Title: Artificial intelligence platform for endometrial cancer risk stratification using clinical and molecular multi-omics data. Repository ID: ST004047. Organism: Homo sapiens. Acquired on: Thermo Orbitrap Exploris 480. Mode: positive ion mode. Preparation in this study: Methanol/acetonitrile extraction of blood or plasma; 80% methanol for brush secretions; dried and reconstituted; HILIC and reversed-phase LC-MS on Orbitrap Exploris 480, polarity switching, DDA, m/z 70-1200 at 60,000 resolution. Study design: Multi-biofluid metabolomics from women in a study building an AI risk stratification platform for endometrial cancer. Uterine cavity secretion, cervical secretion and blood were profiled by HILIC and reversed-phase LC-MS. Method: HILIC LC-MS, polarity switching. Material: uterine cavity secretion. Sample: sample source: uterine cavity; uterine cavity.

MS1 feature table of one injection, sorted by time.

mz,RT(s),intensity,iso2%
282.120,127,1.4e6,-
746.604,127,1.2e6,-
640.409,127,1.2e6,-
154.123,127,8.9e5,-
610.131,127,4.9e5,-
744.590,128,3.2e6,-
172.153,128,2.2e6,-
84.510,128,1.8e6,-
536.327,128,8.5e5,-
86.728,128,8.1e5,-
722.481,128,5.1e5,-
212.237,128,2.6e6,-
579.064,128,1.9e6,-
859.578,128,1.1e6,-
760.484,128,1.1e6,-
598.452,128,8.3e5,-
355.246,128,5.8e5,-
563.346,128,5.6e5,-
639.949,128,5.0e5,-
603.416,129,8.9e5,-
185.077,129,5.9e5,-
844.524,129,5.0e5,-
84.510,129,1.9e6,-
745.593,129,1.9e6,-
799.542,129,1.7e6,-
778.536,129,1.4e6,-
500.011,129,1.3e6,-
751.018,129,1.2e6,-
84.621,129,1.0e6,-
613.340,129,8.9e5,-
794.509,129,8.8e5,-
312.362,129,7.9e5,-
743.541,129,6.8e5,-
81.045,130,4.3e6,-
579.398,130,1.8e6,-
785.543,130,1.6e6,-
758.660,130,1.6e6,-
268.300,130,1.2e6,-
860.080,130,1.0e6,-
591.358,130,9.9e5,-
313.321,130,9.4e5,-
737.450,130,6.5e5,-
747.608,130,6.4e5,-
214.253,130,5.7e5,-
102.091,130,5.5e5,-
120.065,130,5.5e5,-
507.870,131,9.8e5,-
529.706,131,9.2e5,-
452.296,131,8.4e5,-
603.082,131,5.1e5,-
379.249,131,5.1e5,-
763.593,131,1.4e6,-
500.346,131,8.5e5,-
84.062,131,6.4e5,-
114.066,131,5.7e5,-
477.359,131,4.9e5,-
84.397,132,4.2e6,-
746.567,132,2.2e6,-
169.134,132,1.2e6,-
429.377,132,1.1e6,-
387.304,132,1.1e6,-
86.728,132,1.0e6,-
204.105,132,1.0e6,-
687.227,132,7.4e5,-
800.544,132,7.0e5,-
88.503,132,5.6e5,-
86.840,132,4.9e5,-
742.537,133,1.3e6,-
544.381,133,9.4e5,-
582.246,133,9.3e5,-
601.519,133,8.2e5,-
286.311,133,8.1e5,-
370.735,133,7.3e5,-
718.574,133,6.5e5,-
190.090,133,5.0e5,-
680.264,133,4.8e5,-
210.058,133,8.5e5,-
721.478,133,8.2e5,-
581.239,133,8.1e5,-
515.021,133,6.9e5,-
781.991,134,6.7e5,-
201.087,134,5.4e5,-
786.547,135,7.0e5,-
744.553,135,2.6e6,-
562.343,135,1.9e6,-
508.330,135,1.7e6,-
544.716,135,1.2e6,-
773.030,135,1.1e6,-
402.358,135,9.4e5,-
448.342,135,6.9e5,-
172.206,135,6.4e5,-
422.347,135,5.7e5,-
125.035,135,5.6e5,-
520.362,136,3.1e6,-
754.536,136,2.9e6,-
428.374,136,2.8e6,-
665.245,136,2.2e6,-
81.395,136,8.8e5,-
838.509,136,8.6e5,51
580.388,136,5.9e5,-
442.161,136,5.0e5,-
174.066,137,3.4e6,-
770.510,137,1.5e6,-
162.066,137,1.2e6,-
514.686,137,9.5e5,-
575.503,137,4.9e5,-
716.520,137,4.8e5,-
515.355,137,4.7e5,-
583.253,137,1.4e6,-
256.300,137,1.4e6,-
284.331,137,9.6e5,-
854.483,137,5.9e5,-
545.050,137,5.0e5,-
580.354,138,7.3e5,-
331.205,138,6.1e5,-
647.235,138,5.6e5,-
340.107,138,5.5e5,-
394.316,138,5.1e5,-
399.271,138,4.9e5,-
772.027,139,4.6e6,-
279.232,139,9.9e5,-
752.521,139,7.1e5,-
120.056,139,6.6e5,-
635.385,139,6.0e5,-
433.368,139,4.8e5,-
235.119,139,2.6e6,-
594.073,139,1.2e6,-
359.272,139,1.1e6,-
348.163,139,8.8e5,-
718.537,140,5.7e5,-
285.290,141,1.5e6,-
258.279,141,2.5e6,-
252.109,141,1.0e6,-
466.374,141,6.1e5,-
705.526,141,5.3e5,-
593.739,142,1.4e6,-
594.407,142,8.7e5,-
114.893,142,6.4e5,-
618.092,142,4.9e5,-
320.295,143,2.6e6,-
137.046,143,1.1e6,-
80.948,143,1.0e6,-
535.372,143,1.6e6,-
881.591,143,1.4e6,-
808.056,143,1.3e6,-
606.369,143,1.2e6,-
372.243,143,8.8e5,-
318.279,143,8.6e5,-
220.108,143,5.1e5,-
570.421,144,3.5e6,6
240.269,144,1.6e6,-
228.269,144,1.2e6,-
704.522,144,1.1e6,-
112.896,145,2.0e6,-
96.922,145,1.3e6,-
684.435,145,1.2e6,-
170.092,145,1.2e6,-
559.057,145,6.8e5,-
521.420,145,6.4e5,-
657.366,145,5.6e5,-
385.292,145,5.1e5,-
426.358,145,5.2e6,-
535.037,145,2.0e6,-
706.538,145,1.5e6,-
222.170,145,1.1e6,-
501.394,145,6.8e5,-
447.347,145,5.3e5,-
908.652,146,1.8e6,-
865.630,146,1.3e6,-
952.678,146,1.3e6,-
510.399,146,7.8e5,-
996.704,146,7.7e5,-
892.656,146,7.1e5,-
849.634,146,5.7e5,-
882.596,147,7.5e5,-
235.129,147,5.0e5,-
830.069,147,1.2e6,-
642.479,147,8.3e5,-
200.237,147,6.1e5,-
443.297,147,5.2e5,-
559.391,147,5.0e5,-
438.342,148,1.5e6,-
154.097,148,5.6e5,-
552.356,149,1.2e6,-
100.039,149,9.9e5,-
82.945,149,4.7e5,-
701.392,149,4.7e5,-
151.061,150,3.9e6,-
212.165,150,1.4e6,-
503.409,150,7.0e5,-
214.253,150,5.4e5,-
277.216,151,5.8e5,-
358.228,151,1.0e6,-
554.426,151,9.9e5,-
878.568,151,7.5e5,-
487.324,151,5.0e5,-
816.594,152,2.5e6,-
184.064,152,2.5e6,-
482.369,152,2.5e6,-
286.311,152,1.0e6,-
